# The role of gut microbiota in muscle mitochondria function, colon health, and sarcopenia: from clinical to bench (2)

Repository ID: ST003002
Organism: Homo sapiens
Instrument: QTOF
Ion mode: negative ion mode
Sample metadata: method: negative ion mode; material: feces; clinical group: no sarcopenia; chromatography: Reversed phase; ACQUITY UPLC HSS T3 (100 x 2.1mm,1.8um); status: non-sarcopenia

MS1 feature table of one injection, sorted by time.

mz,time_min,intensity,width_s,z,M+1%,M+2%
284.931,8.47,3.6e2,9,-,-,-
770.860,8.47,3.4e2,29,-,-,-
535.308,8.47,3.3e2,4,-,-,-
576.212,8.48,1.4e3,3,-,-,-
513.218,8.48,9.4e2,3,-,-,-
493.290,8.48,3.0e2,7,-,-,-
295.227,8.49,1.2e3,4,-,-,-
449.326,8.49,1.2e3,4,1,28,-
485.301,8.49,4.8e2,2,-,-,-
512.320,8.49,4.2e2,3,-,-,-
198.907,8.49,3.9e2,14,-,-,-
192.958,8.50,5.3e2,17,-,-,-
513.325,8.50,3.7e2,8,-,-,-
453.230,8.51,7.7e2,8,-,-,-
241.793,8.51,5.9e2,16,-,-,-
119.947,8.51,3.3e2,13,-,-,-
212.910,8.51,2.9e2,5,-,-,-
241.180,8.52,1.4e3,11,-,-,-
515.303,8.52,1.3e3,7,1,28,-
201.025,8.52,6.2e2,33,-,-,-
269.211,8.52,4.0e2,2,-,-,-
225.926,8.53,9.9e2,16,-,-,-
211.000,8.54,3.4e2,4,-,-,-
270.974,8.54,3.4e2,13,-,-,-
418.186,8.55,4.6e2,9,-,-,-
271.227,8.55,4.2e2,7,-,-,-
335.222,8.55,6.7e2,3,-,-,-
473.362,8.55,5.0e2,2,-,-,-
500.912,8.55,2.7e2,3,-,-,-
382.061,8.56,1.2e3,3,-,-,-
445.056,8.56,1.0e3,3,-,-,-
418.037,8.56,7.2e2,2,-,-,-
420.034,8.56,6.3e2,3,-,-,-
447.053,8.56,6.1e2,3,-,-,-
371.199,8.56,4.2e2,3,-,-,-
554.339,8.56,3.7e2,4,-,-,-
114.949,8.56,3.1e2,6,-,-,-
384.058,8.57,6.8e2,3,-,-,-
453.280,8.57,3.4e2,2,-,-,-
143.991,8.57,3.1e2,8,-,-,-
477.157,8.59,4.4e2,6,-,-,-
102.924,8.59,4.1e2,11,-,-,-
160.935,8.59,4.0e2,20,-,-,-
378.235,8.60,1.2e3,7,-,-,-
765.477,8.60,4.1e2,2,-,-,-
216.853,8.60,4.0e2,26,-,-,-
204.970,8.60,3.2e2,9,-,-,-
415.280,8.62,6.5e2,4,-,-,-
538.350,8.62,6.3e2,3,-,-,-
495.367,8.62,4.3e2,2,-,-,-
199.902,8.62,3.8e2,10,-,-,-
514.336,8.65,5.3e2,3,-,-,-
331.204,8.65,7.1e2,3,-,-,-
386.154,8.66,8.9e2,3,-,-,-
510.235,8.66,4.9e2,4,-,-,-
511.150,8.67,1.1e3,3,-,-,-
360.103,8.67,8.7e2,2,-,-,-
430.144,8.67,3.5e2,2,-,-,-
60.988,8.67,3.0e2,6,-,-,-
562.148,8.68,5.1e2,2,-,-,-
927.541,8.69,4.9e2,2,-,-,-
534.279,8.69,4.5e2,4,-,-,-
311.222,8.70,4.9e2,4,-,-,-
550.244,8.70,4.4e2,3,-,-,-
551.302,8.70,5.0e2,19,-,-,-
213.186,8.71,3.2e2,3,-,-,-
597.147,8.72,3.8e2,2,-,-,-
497.223,8.73,1.1e3,3,1,29,-
284.931,8.73,4.0e2,9,-,-,-
114.949,8.73,2.7e2,8,-,-,-
636.372,8.75,1.3e3,3,1,36,-
633.398,8.75,7.4e2,3,-,-,-
609.353,8.75,7.5e2,3,-,-,-
197.906,8.76,9.4e2,32,-,-,-
480.307,8.77,1.0e3,4,-,-,-
353.229,8.77,7.6e2,3,-,-,-
197.190,8.77,4.0e2,26,-,-,-
102.924,8.77,3.4e2,18,-,-,-
766.557,8.78,7.5e2,3,-,-,-
356.205,8.78,7.3e2,3,-,-,-
497.293,8.78,5.7e2,6,-,-,-
329.185,8.78,3.9e2,2,-,-,-
478.292,8.80,1.3e3,3,-,-,-
267.196,8.81,5.1e2,3,-,-,-
199.902,8.81,4.2e2,11,-,-,-
213.186,8.81,3.2e2,4,-,-,-
212.910,8.82,3.0e2,5,-,-,-
119.947,8.83,3.9e2,6,-,-,-
269.211,8.83,2.9e2,2,-,-,-
198.907,8.83,2.9e2,8,-,-,-
210.949,8.85,4.7e2,9,-,-,-
200.173,8.85,3.1e2,3,-,-,-
219.845,8.85,2.4e2,4,-,-,-
201.906,8.85,4.1e2,23,-,-,-
211.946,8.85,4.1e2,8,-,-,-
192.958,8.85,3.5e2,13,-,-,-
195.933,8.86,3.8e2,8,-,-,-
429.284,8.87,7.9e2,4,-,-,-
405.240,8.87,7.8e2,3,-,-,-
313.237,8.87,4.0e2,2,-,-,-
